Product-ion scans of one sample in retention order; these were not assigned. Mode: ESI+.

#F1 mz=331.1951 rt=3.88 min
{"peakList": [[97.936,0.794],[105.080,0.651],[118.952,0.635],[137.094,0.556],[141.067,0.683],[143.060,0.651],[145.102,0.699],[162.106,1.000],[171.112,0.683],[224.128,0.699],[236.088,0.714],[237.135,0.635],[238.114,0.572],[239.233,0.635],[251.093,0.778],[253.100,0.714],[255.092,0.683],[265.096,0.603],[269.270,0.572],[270.182,0.826],[292.875,0.572],[329.126,0.619]]}

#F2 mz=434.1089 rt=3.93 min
{"peakList": [[108.090,0.061],[115.054,0.060],[131.090,0.059],[142.052,0.061],[160.131,0.073],[174.105,0.507],[175.110,0.116],[206.049,0.279],[207.054,0.063],[208.050,0.099],[210.046,0.062],[210.082,1.000],[212.080,0.294],[213.080,0.099],[220.933,0.079],[235.939,0.061],[269.071,0.067],[269.310,0.068],[301.173,0.076],[333.049,0.070],[384.020,0.062],[392.151,0.064],[396.116,0.111],[399.027,0.067],[400.156,0.071],[416.797,0.062],[432.103,0.219],[432.235,0.078]]}

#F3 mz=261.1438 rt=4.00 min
{"peakList": [[89.888,0.289],[109.098,0.309],[130.078,0.322],[133.067,0.322],[162.938,0.335],[163.974,0.316],[168.046,0.355],[175.095,0.329],[178.065,0.322],[179.961,0.487],[183.958,0.303],[184.031,0.329],[185.086,0.322],[192.085,0.296],[202.149,0.349],[203.967,0.349],[204.074,0.342],[205.085,1.000],[209.023,0.316],[220.077,0.375],[220.978,0.362],[235.066,0.349],[237.191,0.309],[240.992,0.322],[259.113,0.434],[259.126,0.368],[259.134,0.572],[259.283,0.454]]}

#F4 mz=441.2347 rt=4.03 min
{"peakList": [[157.093,0.203],[167.031,0.354],[174.106,0.462],[175.108,0.211],[176.103,0.446],[184.999,0.227],[198.107,0.199],[209.114,0.227],[210.081,0.319],[211.087,0.191],[212.080,1.000],[214.074,0.295],[257.115,0.275],[276.222,0.191],[282.906,0.215],[298.106,0.255],[329.029,0.195],[338.073,0.203],[351.047,0.199],[361.229,0.235],[380.879,0.219],[390.080,0.271],[392.078,0.215],[393.149,0.219],[424.233,0.207],[438.129,0.749],[438.187,0.283],[439.133,0.725]]}

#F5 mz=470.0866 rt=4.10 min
{"peakList": [[113.012,0.124],[139.028,0.094],[140.031,0.106],[189.029,0.108],[201.089,0.106],[204.035,0.100],[206.031,0.152],[206.049,0.104],[208.034,0.102],[208.066,0.594],[210.061,0.308],[262.007,0.094],[329.251,0.144],[338.186,0.096],[360.948,0.100],[375.190,0.094],[395.124,0.098],[432.065,0.320],[432.104,0.440],[433.105,0.226],[434.097,0.659],[435.109,0.096],[436.099,0.202],[452.248,0.100],[454.668,0.098],[467.048,0.264],[467.296,0.172],[468.076,1.000]]}

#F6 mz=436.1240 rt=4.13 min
{"peakList": [[155.088,0.165],[174.106,0.598],[175.108,0.234],[176.103,0.213],[210.079,1.000],[211.092,0.198],[212.076,0.829],[234.848,0.159],[236.136,0.216],[244.143,0.150],[247.050,0.159],[303.127,0.153],[305.234,0.168],[321.295,0.171],[325.084,0.147],[330.323,0.156],[331.108,0.189],[355.187,0.150],[359.216,0.156],[388.051,0.168],[398.142,0.189],[401.226,0.279],[419.702,0.177],[421.131,0.183],[433.082,0.189],[433.188,0.312],[434.118,0.970],[434.281,0.162]]}

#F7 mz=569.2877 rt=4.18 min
{"peakList": [[121.065,0.681],[139.145,0.611],[145.098,0.806],[187.070,0.709],[226.943,0.667],[248.131,0.597],[278.190,0.625],[288.920,0.611],[306.044,0.611],[323.826,0.778],[340.929,0.736],[346.141,0.722],[362.923,0.611],[368.883,0.639],[370.031,0.764],[429.125,0.722],[431.160,0.653],[450.983,0.750],[497.190,0.806],[504.459,0.625],[509.259,1.000],[510.143,0.875],[523.244,0.792],[525.240,0.764],[536.673,0.750],[543.184,0.625],[546.990,0.667],[561.250,0.750]]}

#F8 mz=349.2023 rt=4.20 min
{"peakList": [[109.073,0.071],[124.086,0.079],[127.081,0.172],[144.064,0.073],[146.051,0.073],[156.889,0.074],[161.137,0.068],[163.141,0.071],[206.130,0.076],[206.916,0.074],[207.099,0.070],[219.027,0.068],[232.928,0.070],[234.123,0.074],[240.201,0.079],[241.140,0.078],[255.171,0.081],[259.975,0.068],[274.125,0.081],[274.227,0.074],[287.127,0.068],[289.225,0.073],[300.044,0.073],[300.917,0.074],[318.213,0.082],[339.875,0.081],[346.112,0.078],[349.197,1.000]]}

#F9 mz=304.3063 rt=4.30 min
{"peakList": [[90.968,0.490],[91.063,0.443],[119.091,0.528],[123.114,0.453],[136.111,0.689],[169.901,0.679],[172.092,0.462],[177.168,0.453],[204.985,0.490],[207.039,0.434],[207.101,0.566],[211.152,0.934],[217.125,0.434],[217.195,0.481],[227.153,0.434],[228.111,0.500],[244.063,0.453],[244.859,0.443],[247.131,1.000],[254.930,0.510],[258.098,0.557],[263.963,0.462],[269.149,0.472],[284.217,0.651],[285.247,0.500],[288.031,0.443],[302.169,0.528],[302.323,0.557]]}

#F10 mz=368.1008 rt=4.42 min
{"peakList": [[75.964,0.048],[132.844,0.064],[181.159,0.061],[203.061,0.049],[214.933,0.054],[232.938,0.053],[234.925,0.050],[256.920,0.049],[261.158,0.048],[261.216,0.053],[273.194,0.059],[279.092,0.065],[281.083,0.051],[293.208,0.051],[307.092,0.048],[308.152,0.053],[316.137,0.049],[332.116,1.000],[333.120,0.164],[334.115,0.365],[335.115,0.095],[336.925,0.053],[339.109,0.073],[339.223,0.051],[359.189,0.049],[365.326,0.053],[365.851,0.050],[366.146,0.078]]}

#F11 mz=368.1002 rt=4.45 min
{"peakList": [[121.015,0.050],[133.087,0.052],[140.116,0.049],[162.976,0.059],[170.930,0.056],[177.001,0.062],[218.141,0.051],[253.261,0.051],[261.074,0.063],[262.869,0.059],[263.040,0.049],[268.964,0.055],[274.109,0.052],[279.094,0.051],[287.100,0.053],[289.173,0.085],[307.181,0.049],[309.096,0.052],[316.197,0.052],[321.182,0.049],[326.177,0.050],[332.116,1.000],[333.115,0.210],[334.112,0.689],[335.116,0.097],[346.249,0.049],[348.200,0.055],[365.272,0.052]]}

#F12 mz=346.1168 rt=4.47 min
{"peakList": [[310.134,1.000],[311.141,0.133],[312.132,0.455],[313.138,0.091]]}

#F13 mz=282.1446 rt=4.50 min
{"peakList": [[109.102,0.056],[111.119,0.062],[139.926,0.060],[145.081,0.058],[151.170,0.049],[159.122,0.058],[165.138,0.049],[179.083,0.050],[179.962,0.077],[180.988,0.053],[189.087,0.048],[197.104,0.053],[203.146,0.056],[205.017,0.067],[205.194,0.056],[207.934,0.062],[216.068,0.053],[220.091,0.053],[239.961,0.060],[242.972,0.055],[243.895,0.052],[246.164,1.000],[247.167,0.161],[248.157,0.337],[249.165,0.095],[265.213,0.052],[280.166,0.050],[280.196,0.049]]}

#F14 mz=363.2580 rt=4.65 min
{"peakList": [[121.065,0.187],[123.018,0.225],[158.959,0.324],[168.147,0.190],[187.146,0.183],[193.093,0.172],[207.149,0.194],[227.154,0.162],[247.167,0.180],[262.953,0.250],[266.181,0.172],[274.132,0.183],[275.049,0.165],[278.054,0.190],[282.899,0.197],[283.149,0.180],[284.134,0.271],[284.215,0.165],[299.203,0.274],[305.123,0.180],[317.211,1.000],[318.223,0.299],[334.154,0.201],[341.239,0.162],[346.241,0.183],[361.108,0.165],[361.234,0.556],[361.291,0.194]]}

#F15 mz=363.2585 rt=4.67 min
{"peakList": [[90.976,0.181],[105.069,0.194],[107.089,0.185],[158.049,0.250],[191.098,0.215],[199.110,0.185],[202.177,0.181],[203.143,0.185],[235.213,0.220],[237.117,0.203],[245.068,0.194],[261.248,0.198],[265.172,0.315],[268.164,0.207],[271.099,0.237],[271.233,0.198],[282.904,0.198],[286.314,0.207],[292.167,0.181],[293.182,0.228],[299.196,0.241],[317.206,1.000],[318.205,0.616],[319.218,0.267],[326.191,0.207],[345.237,0.582],[361.161,0.215],[361.236,0.371]]}

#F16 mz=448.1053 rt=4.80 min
{"peakList": [[125.099,0.085],[144.093,0.063],[148.006,0.065],[169.103,0.072],[173.026,0.120],[292.192,0.070],[341.015,0.069],[351.126,0.070],[360.995,0.073],[362.005,0.072],[363.250,0.090],[373.173,0.070],[374.141,0.099],[383.153,0.066],[405.226,0.082],[408.113,0.141],[410.109,0.159],[411.114,0.070],[412.105,0.073],[426.261,0.069],[428.071,0.068],[430.058,0.109],[431.198,0.072],[442.206,0.072],[443.212,0.065],[445.054,0.204],[446.093,1.000],[446.277,0.104]]}

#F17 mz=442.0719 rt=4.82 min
{"peakList": [[111.080,0.067],[123.077,0.056],[126.067,0.057],[149.136,0.078],[179.145,0.053],[194.118,0.065],[217.087,0.057],[281.330,0.054],[288.096,0.053],[293.158,0.054],[317.211,0.053],[335.152,0.063],[363.252,0.356],[364.253,0.085],[365.239,0.060],[372.134,0.082],[378.672,0.057],[386.098,0.072],[393.244,0.071],[405.168,0.057],[406.087,0.077],[407.104,0.092],[408.069,0.116],[408.115,0.083],[409.069,0.053],[423.356,0.057],[439.224,0.097],[440.057,1.000]]}

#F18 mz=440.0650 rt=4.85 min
{"peakList": [[121.085,0.302],[135.118,0.297],[153.975,0.291],[157.043,0.570],[158.058,0.320],[174.101,0.308],[208.011,0.337],[265.149,0.378],[293.117,0.297],[310.900,0.297],[339.263,0.302],[345.256,0.302],[347.021,0.302],[363.257,1.000],[365.101,0.314],[365.223,0.291],[374.320,0.297],[375.215,0.343],[397.189,0.285],[406.052,0.500],[406.101,0.640],[406.183,0.291],[408.061,0.430],[437.200,0.506],[437.235,0.448],[438.089,0.285],[438.176,0.488],[438.205,0.959]]}

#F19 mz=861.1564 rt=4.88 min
{"peakList": [[160.922,0.069],[183.066,0.066],[348.144,0.078],[355.866,0.067],[356.144,0.063],[376.159,0.141],[395.121,0.070],[406.938,0.081],[408.103,0.197],[409.109,0.090],[410.109,0.099],[437.187,0.110],[438.057,0.070],[440.056,0.838],[441.062,0.182],[442.061,0.986],[442.265,0.066],[443.065,0.171],[444.075,1.000],[445.083,0.282],[446.093,0.391],[447.074,0.107],[449.113,0.064],[458.074,0.075],[537.813,0.078],[625.543,0.069],[650.756,0.115],[822.734,0.079]]}

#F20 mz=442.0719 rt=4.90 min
{"peakList": [[362.221,0.049],[363.249,0.066],[372.135,0.051],[375.214,0.110],[376.216,0.064],[406.103,0.067],[408.107,0.066],[439.202,0.055],[440.057,1.000]]}

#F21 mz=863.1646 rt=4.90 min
{"peakList": [[165.128,0.066],[296.329,0.081],[345.246,0.066],[346.246,0.066],[372.135,0.105],[373.131,0.067],[373.908,0.066],[374.181,0.077],[375.202,0.069],[404.044,0.072],[408.107,0.103],[409.109,0.096],[410.109,0.142],[440.056,0.622],[440.124,0.073],[441.056,0.187],[441.124,0.066],[442.060,0.972],[443.065,0.191],[443.240,0.070],[444.076,1.000],[445.071,0.198],[446.084,0.820],[447.093,0.206],[448.092,0.278],[449.106,0.077],[483.144,0.084],[717.018,0.070]]}

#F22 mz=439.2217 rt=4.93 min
{"peakList": [[110.975,0.259],[114.973,0.259],[128.093,0.276],[143.086,0.201],[158.077,0.247],[171.026,0.230],[177.115,0.207],[223.081,0.247],[235.059,0.247],[265.135,0.236],[266.138,0.230],[280.936,0.247],[323.193,0.224],[325.178,0.218],[331.152,0.224],[349.025,0.224],[361.233,0.213],[362.092,0.213],[368.173,0.259],[370.039,0.264],[375.211,1.000],[376.221,0.287],[382.084,0.213],[406.062,0.443],[422.096,0.241],[435.232,0.241],[437.191,0.362],[439.217,0.563]]}

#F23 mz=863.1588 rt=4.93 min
{"peakList": [[220.136,0.071],[226.959,0.065],[261.094,0.067],[372.130,0.060],[408.111,0.114],[409.111,0.083],[410.099,0.102],[410.129,0.102],[426.240,0.099],[440.056,0.525],[441.059,0.214],[442.061,0.869],[442.196,0.059],[442.801,0.054],[443.062,0.198],[444.074,1.000],[445.051,0.167],[445.085,0.296],[446.083,0.743],[446.158,0.109],[447.084,0.188],[448.096,0.124],[450.075,0.077],[452.084,0.051],[483.301,0.076],[557.721,0.077],[618.074,0.050],[817.127,0.051]]}

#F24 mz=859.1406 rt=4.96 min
{"peakList": [[440.056,0.718],[440.292,0.045],[441.059,0.188],[442.056,1.000],[443.055,0.329],[444.066,0.258],[445.072,0.051],[794.400,0.047]]}

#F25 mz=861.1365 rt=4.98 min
{"peakList": [[169.979,0.046],[291.012,0.064],[293.864,0.068],[354.149,0.053],[358.171,0.047],[372.153,0.059],[391.116,0.046],[397.161,0.046],[406.099,0.052],[406.829,0.048],[409.125,0.057],[416.204,0.046],[417.297,0.048],[440.058,1.000],[441.058,0.192],[442.054,0.698],[443.061,0.156],[443.127,0.049],[444.056,0.490],[444.129,0.048],[445.072,0.080],[446.084,0.089],[448.110,0.072],[481.055,0.048],[582.746,0.047],[593.965,0.052],[683.420,0.049],[738.607,0.048]]}

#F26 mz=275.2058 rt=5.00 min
{"peakList": [[109.101,0.396],[119.087,0.271],[120.064,0.292],[121.103,0.271],[131.084,0.599],[133.100,0.750],[135.116,0.662],[140.152,0.287],[145.099,0.505],[147.118,0.438],[159.117,0.708],[171.112,0.385],[181.127,0.385],[186.146,0.281],[198.072,0.287],[202.106,0.271],[205.162,0.260],[211.161,0.260],[216.929,0.260],[233.190,0.297],[235.164,0.370],[236.061,0.276],[241.191,0.266],[246.123,0.271],[257.193,1.000],[259.206,0.333],[272.231,0.292],[273.241,0.323]]}

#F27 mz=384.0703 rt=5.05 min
{"peakList": [[122.068,0.141],[153.067,0.198],[156.058,0.164],[157.042,0.745],[159.041,0.171],[165.067,0.141],[166.081,0.139],[187.111,0.180],[198.070,0.540],[207.100,0.168],[223.112,0.326],[229.077,0.549],[231.073,0.198],[254.089,0.266],[259.091,1.000],[265.054,0.139],[266.054,0.150],[267.053,0.146],[276.113,0.187],[293.050,0.294],[295.063,0.148],[309.206,0.232],[316.117,0.221],[350.098,0.166],[352.087,0.776],[353.090,0.171],[354.079,0.389],[382.050,0.949]]}

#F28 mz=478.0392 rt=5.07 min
{"peakList": [[218.912,0.050],[288.927,0.041],[345.054,0.044],[355.180,0.044],[357.206,0.041],[361.879,0.040],[387.154,0.044],[389.880,0.052],[398.904,0.045],[408.109,0.130],[421.013,0.042],[440.054,0.112],[442.051,0.123],[475.288,0.048],[475.325,0.040],[476.030,1.000]]}

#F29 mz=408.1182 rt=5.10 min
{"peakList": [[107.972,0.184],[109.100,0.152],[124.048,0.155],[167.085,0.209],[175.011,0.142],[177.160,0.152],[214.037,0.152],[219.847,0.171],[277.106,0.139],[277.169,0.168],[315.192,0.161],[325.175,0.158],[327.109,0.342],[328.105,0.487],[328.864,0.152],[329.164,0.158],[329.218,0.152],[331.192,0.177],[333.936,0.152],[336.169,0.190],[339.917,0.190],[372.135,1.000],[373.143,0.237],[374.127,0.199],[405.274,0.259],[406.061,0.247],[406.101,0.304],[406.176,0.209]]}

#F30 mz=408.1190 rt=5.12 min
{"peakList": [[157.038,0.220],[157.098,0.202],[162.966,0.202],[167.083,0.252],[200.083,0.206],[227.088,0.234],[237.078,0.239],[246.039,0.202],[247.138,0.261],[248.044,0.303],[255.210,0.257],[281.219,0.234],[318.125,0.275],[324.221,0.202],[328.108,0.340],[331.156,0.335],[333.201,0.248],[337.104,0.229],[341.209,0.202],[342.118,0.266],[370.135,0.229],[370.732,0.220],[371.158,0.229],[372.131,1.000],[372.202,0.229],[373.129,0.303],[376.136,0.206],[376.221,0.206]]}

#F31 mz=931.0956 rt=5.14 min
{"peakList": [[190.241,0.054],[223.774,0.067],[226.944,0.044],[252.186,0.045],[371.166,0.053],[405.238,0.045],[437.232,0.049],[440.052,0.080],[442.061,0.055],[470.105,0.051],[476.034,0.755],[476.097,0.134],[477.035,0.355],[477.574,0.055],[478.031,1.000],[479.034,0.352],[480.029,0.305],[481.023,0.069],[482.028,0.095],[482.069,0.061],[482.143,0.042],[495.905,0.047],[510.090,0.048],[537.133,0.059],[571.130,0.045],[611.221,0.047],[676.441,0.042],[767.179,0.045]]}

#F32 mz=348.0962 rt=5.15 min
{"peakList": [[97.099,0.557],[109.110,0.608],[145.095,0.582],[149.097,0.506],[157.099,0.557],[161.127,0.620],[166.101,0.810],[170.026,0.646],[187.089,0.570],[191.151,0.608],[234.157,0.532],[247.007,0.709],[248.904,0.557],[251.062,0.696],[256.254,0.557],[259.107,0.646],[268.121,0.608],[270.926,0.544],[280.899,0.658],[282.181,0.570],[287.138,0.570],[290.120,0.684],[290.876,0.544],[302.206,0.544],[305.210,0.608],[315.133,0.506],[329.248,1.000],[346.250,0.557]]}

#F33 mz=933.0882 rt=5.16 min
{"peakList": [[261.158,0.075],[313.341,0.092],[316.137,0.059],[339.055,0.062],[356.727,0.057],[440.057,0.187],[440.141,0.061],[442.052,0.171],[443.053,0.081],[447.230,0.079],[449.907,0.069],[459.238,0.058],[476.032,0.798],[476.583,0.059],[477.034,0.314],[478.029,1.000],[479.035,0.308],[479.525,0.058],[480.024,0.481],[481.029,0.192],[482.024,0.184],[482.833,0.076],[508.056,0.079],[725.394,0.058],[754.568,0.072],[844.386,0.065],[874.373,0.089],[896.552,0.071]]}

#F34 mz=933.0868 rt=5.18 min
{"peakList": [[171.120,0.044],[261.110,0.048],[440.055,0.115],[442.054,0.108],[476.034,0.613],[477.040,0.234],[478.031,1.000],[479.029,0.259],[480.027,0.506],[481.028,0.118],[482.024,0.064],[482.077,0.058]]}

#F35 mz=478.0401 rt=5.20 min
{"peakList": [[440.058,0.050],[442.052,0.044],[476.033,1.000]]}

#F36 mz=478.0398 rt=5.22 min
{"peakList": [[440.054,0.053],[442.048,0.064],[476.033,1.000]]}

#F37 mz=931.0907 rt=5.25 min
{"peakList": [[226.913,0.069],[283.074,0.057],[388.089,0.057],[408.114,0.072],[424.059,0.075],[436.041,0.060],[436.182,0.061],[438.117,0.075],[440.057,0.113],[471.217,0.060],[476.030,0.467],[476.118,0.067],[477.030,0.116],[477.833,0.067],[478.027,1.000],[479.029,0.414],[479.264,0.086],[480.025,0.198],[481.037,0.106],[483.034,0.064],[511.999,0.058],[592.930,0.064],[613.114,0.069],[691.925,0.058],[716.073,0.066],[755.369,0.069],[798.812,0.063],[913.312,0.058]]}

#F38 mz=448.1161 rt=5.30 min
{"peakList": [[365.145,0.046],[410.125,0.459],[411.130,0.094],[412.130,0.292],[413.130,0.057],[414.133,0.123],[445.084,0.048],[445.153,0.076],[446.050,0.052],[446.101,1.000]]}

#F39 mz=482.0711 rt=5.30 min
{"peakList": [[120.081,0.116],[133.982,0.136],[139.084,0.128],[144.090,0.133],[157.107,0.142],[167.085,0.119],[178.078,0.142],[209.115,0.128],[259.084,0.113],[270.044,0.116],[296.130,0.122],[313.114,0.159],[348.125,0.130],[354.124,0.139],[369.139,0.113],[374.161,0.139],[384.214,0.159],[408.107,0.133],[411.104,0.122],[422.880,0.217],[442.100,0.125],[443.156,0.119],[444.079,0.194],[445.093,0.159],[446.079,0.159],[446.129,0.119],[447.093,0.220],[480.063,1.000]]}

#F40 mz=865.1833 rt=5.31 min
{"peakList": [[273.180,0.078],[408.116,0.106],[410.124,0.869],[411.134,0.102],[412.131,0.450],[413.125,0.151],[414.139,0.102],[439.187,0.076],[440.054,0.351],[441.067,0.112],[442.055,0.446],[443.060,0.135],[444.059,0.106],[445.051,0.091],[446.102,0.851],[447.104,0.221],[448.104,1.000],[449.101,0.346],[450.106,0.445],[451.121,0.112],[452.119,0.139],[476.030,0.096],[478.026,0.128],[480.052,0.151],[482.062,0.160],[483.058,0.071],[484.048,0.091],[780.813,0.079]]}

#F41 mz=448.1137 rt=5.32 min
{"peakList": [[410.128,0.510],[411.127,0.128],[412.128,0.387],[413.127,0.097],[446.047,0.048],[446.103,1.000]]}

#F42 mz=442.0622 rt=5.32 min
{"peakList": [[158.962,0.105],[178.969,0.103],[190.054,0.085],[191.085,0.078],[203.069,0.139],[204.060,0.101],[223.185,0.096],[227.151,0.096],[252.878,0.078],[269.228,0.081],[272.254,0.087],[276.209,0.092],[286.133,0.107],[305.913,0.090],[332.113,0.081],[346.242,0.092],[347.179,0.087],[357.148,0.083],[357.200,0.085],[359.834,0.098],[408.120,0.119],[410.134,0.338],[425.082,0.103],[440.057,1.000],[440.110,0.083],[440.275,0.105]]}

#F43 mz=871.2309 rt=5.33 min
{"peakList": [[410.126,0.398],[411.126,0.087],[412.133,0.330],[413.130,0.133],[414.135,0.085],[442.050,0.147],[444.048,0.067],[444.086,0.048],[446.104,1.000],[447.108,0.356],[448.105,0.843],[449.117,0.171],[450.106,0.430],[451.108,0.144],[452.108,0.092],[479.236,0.041],[480.069,0.045],[484.070,0.056]]}

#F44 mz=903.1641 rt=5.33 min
{"peakList": [[408.110,0.090],[409.108,0.075],[410.128,0.456],[411.128,0.107],[412.128,0.322],[413.138,0.098],[414.135,0.120],[440.048,0.141],[442.056,0.145],[444.090,0.095],[445.091,0.105],[446.102,0.774],[447.106,0.159],[448.103,0.833],[449.106,0.184],[450.110,0.473],[451.117,0.112],[452.109,0.110],[476.035,0.564],[477.036,0.115],[478.030,1.000],[479.029,0.155],[480.033,0.211],[481.029,0.112],[482.062,0.428],[483.059,0.157],[484.061,0.196],[486.062,0.106]]}

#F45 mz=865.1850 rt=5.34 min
{"peakList": [[408.117,0.092],[410.126,0.623],[411.131,0.115],[412.128,0.357],[413.121,0.142],[414.137,0.081],[416.142,0.080],[440.055,0.391],[442.052,0.549],[443.054,0.101],[444.046,0.090],[445.057,0.089],[446.103,1.000],[447.109,0.225],[447.163,0.079],[448.105,0.972],[449.103,0.172],[450.109,0.464],[451.110,0.088],[452.113,0.143],[460.864,0.076],[478.030,0.326],[479.028,0.102],[480.023,0.106],[482.065,0.125],[482.116,0.092],[484.059,0.079],[640.052,0.078]]}

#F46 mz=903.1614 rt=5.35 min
{"peakList": [[408.110,0.072],[410.124,0.586],[411.127,0.158],[412.129,0.409],[413.128,0.098],[414.129,0.125],[440.055,0.095],[442.050,0.245],[444.053,0.101],[444.081,0.106],[446.051,0.060],[446.102,1.000],[447.104,0.153],[448.108,0.971],[449.110,0.270],[450.113,0.566],[451.114,0.137],[452.109,0.170],[476.033,0.475],[477.039,0.177],[478.030,0.879],[479.034,0.243],[480.024,0.531],[481.035,0.178],[482.036,0.254],[482.063,0.410],[483.066,0.073],[484.062,0.171]]}

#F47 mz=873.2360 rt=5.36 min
{"peakList": [[217.257,0.041],[374.147,0.044],[410.125,0.388],[411.130,0.045],[412.130,0.248],[413.136,0.087],[414.137,0.104],[420.120,0.045],[444.068,0.042],[446.051,0.084],[446.102,0.564],[447.103,0.149],[448.105,1.000],[449.110,0.277],[450.108,0.627],[451.112,0.129],[452.110,0.243],[454.043,0.054]]}

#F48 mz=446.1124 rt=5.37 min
{"peakList": [[379.254,0.041],[410.126,1.000],[411.132,0.190],[412.129,0.555],[414.142,0.075],[443.059,0.111],[444.050,0.267]]}

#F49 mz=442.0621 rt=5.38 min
{"peakList": [[120.077,0.113],[142.074,0.103],[175.005,0.083],[202.061,0.090],[203.104,0.108],[224.158,0.106],[268.216,0.083],[315.079,0.085],[327.187,0.106],[345.235,0.106],[352.118,0.133],[361.236,0.140],[365.139,0.090],[366.186,0.090],[375.225,0.099],[381.151,0.090],[390.132,0.101],[391.151,0.124],[409.145,0.126],[410.124,0.363],[411.665,0.108],[412.679,0.083],[422.092,0.117],[423.078,0.083],[439.448,0.083],[439.740,0.090],[440.057,1.000],[440.279,0.106]]}

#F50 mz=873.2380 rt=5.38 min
{"peakList": [[410.126,0.532],[411.127,0.190],[412.127,0.326],[413.131,0.178],[414.137,0.221],[415.150,0.064],[444.075,0.075],[446.103,1.000],[447.104,0.265],[448.104,0.927],[449.105,0.230],[450.109,0.511],[451.105,0.230],[452.110,0.151],[484.058,0.040]]}

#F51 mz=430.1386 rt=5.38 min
{"peakList": [[95.047,0.191],[101.015,0.178],[128.063,0.162],[141.070,0.164],[145.100,0.162],[157.040,0.244],[159.041,0.351],[159.058,0.278],[160.068,0.149],[161.055,0.362],[169.092,0.164],[173.105,0.162],[197.073,0.149],[200.064,0.264],[200.083,0.387],[293.209,0.198],[337.063,0.516],[338.074,0.229],[339.069,0.158],[350.112,0.189],[354.076,0.342],[395.098,0.140],[396.098,1.000],[397.105,0.282],[398.103,0.460],[399.105,0.258],[400.108,0.193],[428.135,0.469]]}

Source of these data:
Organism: Cyanobacteria
Instrument: maXis
Study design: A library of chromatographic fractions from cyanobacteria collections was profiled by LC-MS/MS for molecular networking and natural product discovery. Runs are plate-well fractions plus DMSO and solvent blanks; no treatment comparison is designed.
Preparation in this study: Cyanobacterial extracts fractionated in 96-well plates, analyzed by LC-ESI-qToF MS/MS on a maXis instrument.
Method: LC-ESI-qToF MS/MS, maXis
Study: Cyanobacteria
